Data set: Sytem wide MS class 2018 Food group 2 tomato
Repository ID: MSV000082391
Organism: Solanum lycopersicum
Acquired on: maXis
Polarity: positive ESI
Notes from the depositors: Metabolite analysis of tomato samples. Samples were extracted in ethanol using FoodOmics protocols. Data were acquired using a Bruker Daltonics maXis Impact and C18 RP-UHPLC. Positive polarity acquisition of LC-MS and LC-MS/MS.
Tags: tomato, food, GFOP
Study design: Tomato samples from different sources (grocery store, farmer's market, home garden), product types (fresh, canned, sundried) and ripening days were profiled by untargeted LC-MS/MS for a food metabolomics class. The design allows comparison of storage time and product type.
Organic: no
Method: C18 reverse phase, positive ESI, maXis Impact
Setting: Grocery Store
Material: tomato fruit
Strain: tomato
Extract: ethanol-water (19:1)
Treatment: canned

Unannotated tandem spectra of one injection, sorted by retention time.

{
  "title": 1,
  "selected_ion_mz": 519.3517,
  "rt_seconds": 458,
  "mzs": [184.074,104.108,125.001,265.255,341.310,516.378],
  "intensities": [999,158,82,74,65,43]
}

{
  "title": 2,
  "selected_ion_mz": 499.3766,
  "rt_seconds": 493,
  "mzs": [499.377,497.357,497.286,496.343,184.069,441.224],
  "intensities": [999,109,90,55,49,40]
}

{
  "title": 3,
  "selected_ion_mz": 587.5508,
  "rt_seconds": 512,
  "mzs": [587.550,489.354],
  "intensities": [999,21]
}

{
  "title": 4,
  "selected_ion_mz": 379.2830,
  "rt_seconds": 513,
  "mzs": [379.282,336.172],
  "intensities": [999,59]
}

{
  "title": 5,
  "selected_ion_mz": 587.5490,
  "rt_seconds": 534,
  "mzs": [587.549,587.479],
  "intensities": [999,42]
}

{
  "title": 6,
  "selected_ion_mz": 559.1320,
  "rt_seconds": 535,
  "mzs": [559.132,301.212,300.061,223.069],
  "intensities": [999,105,60,55]
}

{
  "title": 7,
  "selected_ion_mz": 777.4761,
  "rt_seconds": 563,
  "mzs": [777.477,347.093,775.003,775.512,774.508,452.367,184.075,331.093],
  "intensities": [999,134,102,72,63,60,47,45]
}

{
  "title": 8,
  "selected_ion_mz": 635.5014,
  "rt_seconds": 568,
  "mzs": [635.501,597.412,194.128,633.150,283.264],
  "intensities": [999,28,26,17,15]
}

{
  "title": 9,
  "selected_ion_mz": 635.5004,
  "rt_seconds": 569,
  "mzs": [633.151,635.502,329.245],
  "intensities": [999,668,57]
}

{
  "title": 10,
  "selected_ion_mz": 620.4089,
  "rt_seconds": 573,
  "mzs": [540.005,558.018,477.990,393.972,455.989,415.972,475.995,413.976,331.954,351.960],
  "intensities": [999,407,393,201,188,178,163,159,109,106]
}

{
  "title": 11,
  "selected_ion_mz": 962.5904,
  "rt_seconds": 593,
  "mzs": [962.589,683.363,736.536,681.344,799.536,737.532,684.364,682.347],
  "intensities": [999,84,58,54,30,26,24,19]
}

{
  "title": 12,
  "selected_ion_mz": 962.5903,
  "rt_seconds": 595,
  "mzs": [962.590,736.534,683.364,681.344,737.536],
  "intensities": [999,245,107,85,60]
}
